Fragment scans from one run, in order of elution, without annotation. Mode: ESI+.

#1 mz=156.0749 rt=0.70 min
strong (>30%): 156.0749
medium (5-30%): 131.9731 126.9529 125.0018 119.9693 116.0307 113.0594 110.0704 96.0847 96.0425

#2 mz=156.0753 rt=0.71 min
strong (>30%): 156.0746
medium (5-30%): 150.9697 142.0575 141.0492 134.9736 125.0019 113.9679 90.9413 84.0433
weak (<5%): 119.0355

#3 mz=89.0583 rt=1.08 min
strong (>30%): 89.0585
medium (5-30%): 87.0040 76.0169
weak (<5%): 77.9926

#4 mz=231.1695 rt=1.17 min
strong (>30%): 231.1668 117.0750
medium (5-30%): 215.1465 206.0522 188.0260 185.1599 182.0424 158.0919 132.0998 86.0997

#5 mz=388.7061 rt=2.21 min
strong (>30%): 380.2037 379.7005 344.1833
medium (5-30%): 380.7004 346.6836 324.6760 315.6687 272.1666 230.1145 120.0787

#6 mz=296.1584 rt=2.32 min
strong (>30%): 296.1585 147.0797 86.0944
medium (5-30%): 276.1594 268.1251 251.0756 162.1104 136.0780 119.0561 84.0756

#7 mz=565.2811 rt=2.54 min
strong (>30%): 565.2805
medium (5-30%): 562.2892 381.1264 345.1453 337.1470 244.1224 182.0815 136.0738 86.0959 84.0808

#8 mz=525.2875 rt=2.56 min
strong (>30%): 525.2861
medium (5-30%): 523.3168 279.1329 214.0793 197.1306 175.0755 169.0654 132.0810 120.0810 84.0806

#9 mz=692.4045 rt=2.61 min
strong (>30%): 692.3962 676.3790 675.3805 133.0854 89.0592
medium (5-30%): 393.2100 349.1910 131.0674 99.0421 87.0420

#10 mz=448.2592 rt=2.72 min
strong (>30%): 144.0764 133.0846 89.0592 87.0415 86.0981 84.0789
medium (5-30%): 204.0819 166.0847 130.0598 109.0639

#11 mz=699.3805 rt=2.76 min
strong (>30%): 699.3775 696.3711 89.0581
medium (5-30%): 697.3684 696.8708 481.2599 437.2356 393.2097 331.1759 133.0840

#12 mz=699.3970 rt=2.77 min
strong (>30%): 696.8747 696.3699 177.1112 133.0851 89.0587
medium (5-30%): 697.3701 525.2888 481.2631 287.1453 87.0422

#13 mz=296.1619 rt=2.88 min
strong (>30%): 283.1451 212.1219 211.1238 196.0988 195.0925 164.0735 126.0900 125.0817 124.0727 96.0815

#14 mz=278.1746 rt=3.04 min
strong (>30%): 278.1768
medium (5-30%): 208.1326 204.0823 185.0625 150.1292 149.0719 121.1011 95.0865 87.0989 83.0829

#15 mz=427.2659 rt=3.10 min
strong (>30%): 427.2656
medium (5-30%): 425.2690 360.1432 241.0783 191.1833 162.0542 148.0806 145.1033 119.0852 115.0549

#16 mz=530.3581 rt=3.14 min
strong (>30%): 530.3634 512.3502 156.0750 110.0715
medium (5-30%): 527.3237 511.2928 229.1569 177.1269 166.0846 135.1138

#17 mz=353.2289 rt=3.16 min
strong (>30%): 353.2276
medium (5-30%): 351.2157 333.1718 273.1227 245.1616 231.2099 197.1353 176.0618 149.0945 119.0825

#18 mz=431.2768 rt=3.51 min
strong (>30%): 431.2756
medium (5-30%): 429.2064 358.1594 356.1065 355.2686 261.1731 220.1793 193.0547 145.0977 142.0733

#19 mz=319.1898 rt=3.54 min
strong (>30%): 319.1930 302.1842 301.1780 165.0899
medium (5-30%): 291.1493 284.1732 283.1648 203.1080 166.0923 149.0991

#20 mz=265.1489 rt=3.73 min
strong (>30%): 253.1203 252.1306 234.1038 201.0190 145.0945 133.0996 122.0977 113.9604 90.9353 81.0304

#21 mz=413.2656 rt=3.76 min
strong (>30%): 413.2675
medium (5-30%): 411.2748
weak (<5%): 375.2527 323.2176 287.2083 219.1124 186.1423 166.0879 134.1075 109.1059

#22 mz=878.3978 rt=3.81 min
strong (>30%): 308.1249
medium (5-30%): 594.2643 593.2607 326.1346 309.1282

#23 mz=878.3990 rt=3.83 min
strong (>30%): 308.1259
medium (5-30%): 593.2610 326.1347 309.1294
weak (<5%): 594.2636

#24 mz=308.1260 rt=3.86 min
strong (>30%): 308.1274
medium (5-30%): 275.1425 265.1290 244.0383 237.1670 229.0728 223.1159 156.0784 153.0687 107.0768

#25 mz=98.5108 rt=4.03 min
strong (>30%): 96.0079 87.0024
medium (5-30%): 97.0072 77.9953

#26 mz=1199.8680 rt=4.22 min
strong (>30%): 807.5739 415.2823
medium (5-30%): 808.5781 433.2925 416.2862
weak (<5%): 809.5827 434.2946 417.2874

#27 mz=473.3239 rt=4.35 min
strong (>30%): 473.3224
medium (5-30%): 471.3059 405.3388 392.2785 291.1301 214.1800 179.0694 142.0826 139.0742 134.0513

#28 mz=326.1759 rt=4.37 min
strong (>30%): 326.1762
medium (5-30%): 165.1154 161.0559 131.0502 98.0587
weak (<5%): 227.1080 204.1432 166.1158 124.0669 103.0542

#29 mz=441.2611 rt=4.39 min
strong (>30%): 155.0092 98.9816
medium (5-30%): 341.1644 325.2105 233.0513 229.0460 173.0198 161.0576 137.0037 120.0826

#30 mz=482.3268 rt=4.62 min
strong (>30%): 482.3248 355.2634 309.2589 165.0915 145.1016
medium (5-30%): 373.2755 356.2732 241.1982 215.0413 110.0588

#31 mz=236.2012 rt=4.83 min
strong (>30%): 236.2001
medium (5-30%): 172.0377 124.1096 112.0769 106.0719 81.0318
weak (<5%): 194.9762

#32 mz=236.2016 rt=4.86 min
strong (>30%): 236.2001
medium (5-30%): 152.1055 138.0874 133.1032 97.0610 91.0536 81.0344
weak (<5%): 86.0961

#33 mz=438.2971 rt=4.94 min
strong (>30%): 438.3018 420.2698 284.2935 266.2851 155.0078
medium (5-30%): 420.2957 411.1376 299.1697 105.0670 85.1038

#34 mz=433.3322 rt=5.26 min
strong (>30%): 433.3341 415.3206 273.2209 255.2108 147.1170
medium (5-30%): 416.3245 357.2782 274.2248 173.1333 161.1347

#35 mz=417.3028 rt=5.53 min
strong (>30%): 137.0588
medium (5-30%): 417.3039 399.2886 203.1058 191.1064 177.0890 165.0905 138.0642 135.0886 99.1012

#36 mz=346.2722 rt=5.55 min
strong (>30%): 346.2735
medium (5-30%): 321.3310 315.2574 254.0051 247.2064 231.1478 181.0550 163.0784 148.0303 128.9847

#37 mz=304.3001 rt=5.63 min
strong (>30%): 304.3010
medium (5-30%): 80.0480
weak (<5%): 245.2084 168.0464

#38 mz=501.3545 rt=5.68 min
strong (>30%): 501.3562
medium (5-30%): 499.3929 499.3420 498.8666 218.0514 199.1469 137.0949 81.0751
weak (<5%): 329.2513 95.0852

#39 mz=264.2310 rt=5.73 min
strong (>30%): 264.2307
medium (5-30%): 252.2003 196.9908 179.1404 151.0844 109.0634 97.0873 95.0840 95.0437 91.0522

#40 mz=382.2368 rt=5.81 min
strong (>30%): 382.2378
medium (5-30%): 362.2930 299.1653 222.1458 150.1202 135.0432 119.0785 105.0678 98.0574 81.0331

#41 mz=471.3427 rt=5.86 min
strong (>30%): 471.3456
medium (5-30%): 347.1067 84.9421
weak (<5%): 409.3043 356.2059 319.1990 308.3252 215.0403 137.1296 81.0694

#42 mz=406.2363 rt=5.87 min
strong (>30%): 406.2366
medium (5-30%): 404.2023 390.3221 313.1024 263.8541 248.1365 229.0748 151.1430 133.0983 104.0186

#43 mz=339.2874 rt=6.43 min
strong (>30%): 339.2907
medium (5-30%): 337.1030 265.2523 167.1294 149.1319 146.9950 137.1321 97.0943 95.0828 81.0690

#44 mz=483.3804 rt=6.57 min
strong (>30%): 483.3810
medium (5-30%): 481.3653 481.2922 453.3531 357.2475 213.1652 174.1297 161.1333 155.0632 153.0547

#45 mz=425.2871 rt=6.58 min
strong (>30%): 425.2887
weak (<5%): 368.1580 212.1079 205.1263 182.0994 177.1445 151.0760 149.1310 149.0974 128.0148

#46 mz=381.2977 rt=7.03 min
strong (>30%): 381.2991 357.1902
medium (5-30%): 337.1501 233.1075 212.0342 200.9940 190.9963 189.0028 169.0023 116.9834

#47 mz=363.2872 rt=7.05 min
strong (>30%): 363.2860
weak (<5%): 347.2900 343.2306 335.9618 301.0766 195.1313 191.1816 137.0667 129.0913 85.0600

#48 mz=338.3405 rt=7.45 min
strong (>30%): 338.3433
medium (5-30%): 184.1670 142.1221 123.0382 109.1042
weak (<5%): 336.0912 125.1381

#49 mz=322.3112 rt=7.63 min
strong (>30%): 322.3115
medium (5-30%): 306.1288 138.0924 121.1001 93.0743 85.0847

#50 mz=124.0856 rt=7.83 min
strong (>30%): 124.0866
medium (5-30%): 80.0572

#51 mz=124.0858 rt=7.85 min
strong (>30%): 124.0845
medium (5-30%): 115.9591

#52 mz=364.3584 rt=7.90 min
strong (>30%): 364.3540
medium (5-30%): 291.2601 140.1127 137.1442 133.1020 123.0417 119.0865 107.0837 81.0672
weak (<5%): 273.2593

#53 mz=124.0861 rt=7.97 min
strong (>30%): 124.0858
medium (5-30%): 83.0604

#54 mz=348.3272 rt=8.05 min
strong (>30%): 348.3274
medium (5-30%): 320.3046 308.0451 305.2046 280.2968 184.8921 179.1334 109.1062 96.0594 81.0687

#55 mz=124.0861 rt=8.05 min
strong (>30%): 124.0879
medium (5-30%): 83.0594
weak (<5%): 112.0360 108.0541

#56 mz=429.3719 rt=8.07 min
strong (>30%): 429.3710
medium (5-30%): 414.3056 393.3510 304.2672 247.2461 175.1084 135.0812 131.0927 121.0629 84.0823

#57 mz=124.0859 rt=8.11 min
strong (>30%): 124.0865
medium (5-30%): 107.0467

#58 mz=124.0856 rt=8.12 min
strong (>30%): 124.0858
medium (5-30%): 108.0605
weak (<5%): 115.9662

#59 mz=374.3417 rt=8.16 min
strong (>30%): 374.3393
medium (5-30%): 372.3035 290.8601 187.1489 181.1226 170.9231 148.9400 113.0626 112.0804 107.0868

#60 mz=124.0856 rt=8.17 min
strong (>30%): 124.0874
medium (5-30%): 124.0365 123.0902

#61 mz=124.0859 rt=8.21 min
strong (>30%): 124.0844 83.0592

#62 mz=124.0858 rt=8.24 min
strong (>30%): 124.0853
medium (5-30%): 83.0611

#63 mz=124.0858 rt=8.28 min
strong (>30%): 124.0852
medium (5-30%): 107.0861 83.0560

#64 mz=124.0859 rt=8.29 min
strong (>30%): 124.0862
weak (<5%): 83.0553

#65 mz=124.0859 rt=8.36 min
strong (>30%): 124.0859
medium (5-30%): 83.0569

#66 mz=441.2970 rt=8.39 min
strong (>30%): 441.2998
medium (5-30%): 314.2556 209.1145 177.0901 173.0750 163.1545 147.1168 137.1236 108.0879 98.0686

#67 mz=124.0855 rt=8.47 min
strong (>30%): 124.0856
medium (5-30%): 83.0608 78.0283

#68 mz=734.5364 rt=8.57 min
strong (>30%): 734.5394
medium (5-30%): 570.5645 414.2946 412.2774 338.2568 295.2040 209.1317 119.0858 83.0858 81.0624

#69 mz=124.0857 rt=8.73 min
strong (>30%): 124.0862
medium (5-30%): 107.0601 83.0779
weak (<5%): 96.0782 96.0466

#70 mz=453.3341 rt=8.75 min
strong (>30%): 453.3369 187.0367
medium (5-30%): 188.0398
weak (<5%): 205.0473

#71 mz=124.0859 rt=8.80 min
strong (>30%): 124.0855
medium (5-30%): 124.0432 123.9613 123.0902
weak (<5%): 124.1073

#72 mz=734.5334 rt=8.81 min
strong (>30%): 734.5354
medium (5-30%): 716.5300 455.2823 454.2954 414.3047 158.0786
weak (<5%): 476.2714 436.2812 235.0915 199.1451

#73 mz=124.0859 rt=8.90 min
strong (>30%): 124.0858
weak (<5%): 82.0653

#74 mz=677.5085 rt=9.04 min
strong (>30%): 677.5111
medium (5-30%): 675.5354 590.4676 436.2994 435.2811 123.1258
weak (<5%): 659.4883 437.2503 123.0455 101.0661

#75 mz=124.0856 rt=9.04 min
strong (>30%): 124.0854
medium (5-30%): 107.0589
weak (<5%): 83.0570

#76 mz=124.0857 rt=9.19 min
strong (>30%): 124.0862
weak (<5%): 82.0659

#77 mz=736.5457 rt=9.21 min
strong (>30%): 736.5515
weak (<5%): 734.9971 734.6559 734.4946 733.6361 733.5872 733.5155 637.4525 454.2989 130.0884

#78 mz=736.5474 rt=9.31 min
strong (>30%): 736.5519
medium (5-30%): 733.6617 733.6108 467.8201 436.2866 311.2102 270.2174 206.0534 103.0759 80.9458

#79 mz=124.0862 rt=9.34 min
strong (>30%): 124.0861
weak (<5%): 83.0611

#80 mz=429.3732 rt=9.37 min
strong (>30%): 429.3742 165.0917
medium (5-30%): 427.3142 427.2940 373.3086 233.1585 205.1245 191.1112 166.0995 163.1136

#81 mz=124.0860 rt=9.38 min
strong (>30%): 124.0864
medium (5-30%): 124.0309 123.0889
weak (<5%): 124.3182

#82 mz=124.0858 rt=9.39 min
strong (>30%): 124.0868
weak (<5%): 106.0403 83.0604

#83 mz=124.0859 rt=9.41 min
strong (>30%): 124.0856
medium (5-30%): 123.9616
weak (<5%): 124.2494 123.0882

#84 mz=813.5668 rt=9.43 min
strong (>30%): 813.5720 536.2759 535.2695
medium (5-30%): 534.2632 461.2379 447.2163 435.2542 433.2455 433.2044 419.2249

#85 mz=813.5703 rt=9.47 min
strong (>30%): 813.5707 535.2712
medium (5-30%): 536.2732 534.2631 447.2180 434.2488 433.2042 420.2328 419.2233 405.2092

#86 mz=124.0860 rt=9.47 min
strong (>30%): 124.0876
weak (<5%): 83.0598

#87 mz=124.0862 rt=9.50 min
strong (>30%): 124.0864
weak (<5%): 83.0582

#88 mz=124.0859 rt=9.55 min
strong (>30%): 124.0853
weak (<5%): 83.0464

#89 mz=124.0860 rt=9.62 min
strong (>30%): 124.0856
medium (5-30%): 83.0594

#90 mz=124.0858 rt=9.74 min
strong (>30%): 124.0869
medium (5-30%): 84.0579

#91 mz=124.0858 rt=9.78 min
strong (>30%): 124.0854
medium (5-30%): 108.9236 107.0575

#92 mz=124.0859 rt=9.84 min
strong (>30%): 124.0866
weak (<5%): 96.0691

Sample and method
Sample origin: Homo sapiens
Acquired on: maXis
Study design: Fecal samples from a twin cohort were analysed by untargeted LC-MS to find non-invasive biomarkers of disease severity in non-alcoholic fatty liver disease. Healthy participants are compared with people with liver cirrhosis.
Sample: extract: methanol-water (1:1); clinical group: healthy; material: feces; method: reverse phase C18, ESI positive, maXis II
Study: twin study
Keywords: fecal, NAFLD, twins
